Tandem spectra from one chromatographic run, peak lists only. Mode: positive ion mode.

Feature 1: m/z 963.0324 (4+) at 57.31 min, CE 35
(900.4124,33)
(920.0065,15)
(934.1660,58)
(1037.1217,33)
(1137.3728,50)
(1195.1559,22)
(1207.4243,99)
(1293.5092,15)
(1893.3909,15)
(1948.6300,20)
(1963.4647,25)
(1975.5222,31)
(1988.7957,29)
(1997.3217,100)

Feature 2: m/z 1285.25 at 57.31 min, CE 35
(420.9803,30)
(943.1235,54)
(982.9601,30)
(1055.8958,45)
(1094.8967,26)
(1130.9371,53)
(1196.1606,29)
(1203.6461,36)
(1209.0190,69)
(1229.5627,31)
(1258.7869,90)
(1266.6969,100)
(1267.6733,48)
(1269.0737,23)

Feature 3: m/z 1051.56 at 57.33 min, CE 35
(640.2729,27)
(805.6874,100)
(907.8751,26)
(944.5715,82)
(975.7117,19)
(1005.5928,65)
(1007.0088,17)
(1033.6393,37)

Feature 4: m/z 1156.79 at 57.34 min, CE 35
(349.3224,12)
(692.5513,21)
(714.3358,12)
(826.8770,22)
(1035.2550,12)
(1077.4484,16)
(1095.0054,56)
(1097.8389,59)
(1099.0303,13)
(1113.8666,5)
(1125.6237,100)

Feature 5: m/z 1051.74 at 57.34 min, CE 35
(499.6866,47)
(1005.7029,100)
(1039.1611,27)

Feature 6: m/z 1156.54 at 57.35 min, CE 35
(841.6578,35)
(965.8669,15)
(1003.0040,11)
(1119.3516,100)
(1141.2378,23)

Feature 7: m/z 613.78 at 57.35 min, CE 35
(358.1333,61)
(388.1639,40)
(396.2720,33)
(475.4209,26)
(488.9639,72)
(508.1818,83)
(516.4153,23)
(526.6641,30)
(528.1321,57)
(531.1059,83)
(553.7547,39)
(572.6080,64)
(576.0193,100)
(594.6827,73)

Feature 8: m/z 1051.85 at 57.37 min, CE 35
(384.9914,20)
(503.1795,11)
(732.6672,27)
(742.2105,19)
(799.7023,6)
(840.5968,24)
(987.4814,22)
(997.5975,88)
(1012.4398,100)
(1030.2739,93)

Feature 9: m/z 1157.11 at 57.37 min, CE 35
(567.4142,36)
(963.3590,13)
(1013.1461,14)
(1055.0852,22)
(1074.3921,39)
(1085.4958,28)
(1088.1001,29)
(1094.3191,100)
(1106.1636,16)
(1129.4934,58)
(1133.7769,50)
(1134.3821,21)
(1140.4895,75)
(1143.0686,68)

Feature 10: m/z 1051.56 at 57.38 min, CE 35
(558.3490,9)
(692.0199,16)
(840.0942,35)
(967.9333,71)
(979.1230,33)
(1015.9630,100)
(1032.9305,16)

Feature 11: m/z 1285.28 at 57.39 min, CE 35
(603.6365,22)
(667.8752,21)
(754.8838,27)
(1094.8656,40)
(1133.2544,24)
(1151.6814,21)
(1195.7592,25)
(1196.5193,19)
(1202.7456,19)
(1208.1726,100)
(1224.5479,36)
(1235.2844,19)
(1256.5801,70)
(1257.3616,22)

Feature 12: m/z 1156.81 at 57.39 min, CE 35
(651.6453,12)
(840.3357,20)
(1119.8521,100)
(1137.6741,15)

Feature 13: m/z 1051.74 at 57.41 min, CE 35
(529.6472,8)
(756.8685,26)
(1024.1907,21)
(1027.7920,100)

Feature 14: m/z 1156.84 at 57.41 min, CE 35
(682.6769,15)
(841.6063,10)
(936.8551,29)
(980.3361,13)
(1001.8204,56)
(1033.0704,25)
(1049.1633,23)
(1115.6421,100)
(1126.7627,19)
(1128.5337,10)
(1129.5869,21)
(1135.3512,68)
(1140.8433,66)
(1142.4541,25)

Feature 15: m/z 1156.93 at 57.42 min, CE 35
(355.3279,22)
(585.3534,17)
(640.4641,18)
(695.6288,16)
(848.1328,20)
(849.6906,29)
(898.6354,36)
(983.6237,10)
(1043.9004,13)
(1051.2621,15)
(1109.7340,19)
(1119.9993,100)
(1134.0797,31)
(1138.7986,38)

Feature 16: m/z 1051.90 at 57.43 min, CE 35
(561.4345,10)
(660.1896,6)
(841.3693,5)
(842.1003,5)
(891.0535,5)
(915.0593,7)
(929.3458,34)
(972.6949,15)
(987.4651,31)
(1005.6331,4)
(1020.2448,100)
(1034.2996,16)
(1035.8091,73)
(1037.2885,18)

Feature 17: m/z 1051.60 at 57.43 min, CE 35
(628.5171,100)

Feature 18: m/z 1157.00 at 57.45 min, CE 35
(517.6744,24)
(715.5394,15)
(830.0991,52)
(898.7649,95)
(993.7402,42)
(1094.8928,100)
(1135.0522,45)
(1138.2767,41)

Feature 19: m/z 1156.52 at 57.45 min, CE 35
(627.4218,37)
(665.0898,44)
(673.7476,13)
(945.1896,8)
(973.5042,40)
(1008.2076,33)
(1024.5593,36)
(1073.0493,88)
(1081.0310,85)
(1132.1549,35)
(1132.8958,100)
(1136.3503,42)

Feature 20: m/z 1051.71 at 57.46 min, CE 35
(541.1583,21)
(957.8745,23)
(969.4114,61)
(974.4364,81)
(985.8293,100)
(989.4714,27)

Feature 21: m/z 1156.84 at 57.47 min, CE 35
(717.8019,68)
(831.6699,20)
(840.6910,26)
(841.8778,100)
(843.2651,54)
(867.6115,86)
(1084.4967,93)
(1098.0631,19)
(1105.7426,31)
(1129.3992,65)
(1138.8911,91)

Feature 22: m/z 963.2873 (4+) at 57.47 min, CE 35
(548.3101,9)
(933.8569,17)
(1037.0125,11)
(1207.0917,16)
(1861.0774,24)
(1918.7777,30)
(1921.4861,40)
(1937.4158,17)
(1941.1371,70)
(1946.8302,100)
(1949.7032,11)
(1963.5668,29)
(1971.2992,30)
(1992.5852,12)

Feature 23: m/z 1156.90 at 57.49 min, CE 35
(322.0972,13)
(323.1642,23)
(345.9525,23)
(548.0485,12)
(742.4211,12)
(842.8202,13)
(891.4543,23)
(965.3400,21)
(977.7751,13)
(989.6401,27)
(999.9358,40)
(1119.9873,40)
(1133.6160,27)
(1142.1089,100)

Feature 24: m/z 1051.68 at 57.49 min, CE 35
(717.4619,100)
(946.5140,24)
(977.5415,90)

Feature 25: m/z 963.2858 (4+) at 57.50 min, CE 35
(900.5535,47)
(919.3647,43)
(934.1675,76)
(1028.7307,27)
(1029.3623,32)
(1036.9580,30)
(1137.2964,63)
(1207.2494,100)
(1937.7821,28)
(1949.3522,32)
(1964.9709,68)
(1965.8435,43)
(1978.6560,25)
(1990.9016,26)

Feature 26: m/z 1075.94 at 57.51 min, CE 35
(763.9156,8)
(767.9119,19)
(825.4800,5)
(854.9688,7)
(972.7183,18)
(985.8833,97)
(1039.0463,12)
(1054.2012,100)

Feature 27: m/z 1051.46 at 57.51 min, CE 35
(602.5818,100)
(623.1820,46)
(752.0377,97)
(938.3782,94)
(953.6373,35)
(1005.6506,43)

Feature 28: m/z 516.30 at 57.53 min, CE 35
(462.2599,26)
(467.1628,7)
(480.2134,52)
(498.0927,100)
(499.2740,6)
(500.0370,5)
(506.9626,5)

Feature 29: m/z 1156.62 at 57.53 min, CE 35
(671.7050,19)
(840.5258,14)
(862.3928,15)
(910.4636,54)
(1049.8621,21)
(1056.4001,9)
(1100.6061,100)
(1120.2792,27)
(1124.6821,19)
(1126.4237,34)

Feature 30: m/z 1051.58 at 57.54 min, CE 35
(388.4012,12)
(808.8215,24)
(868.4320,7)
(999.0535,100)

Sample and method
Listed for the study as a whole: food metagenome, blank sample
Acquired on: LTQ-FT (Thermo Fisher Scientific)
This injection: food: Yogurt; organism: food metagenome
Study: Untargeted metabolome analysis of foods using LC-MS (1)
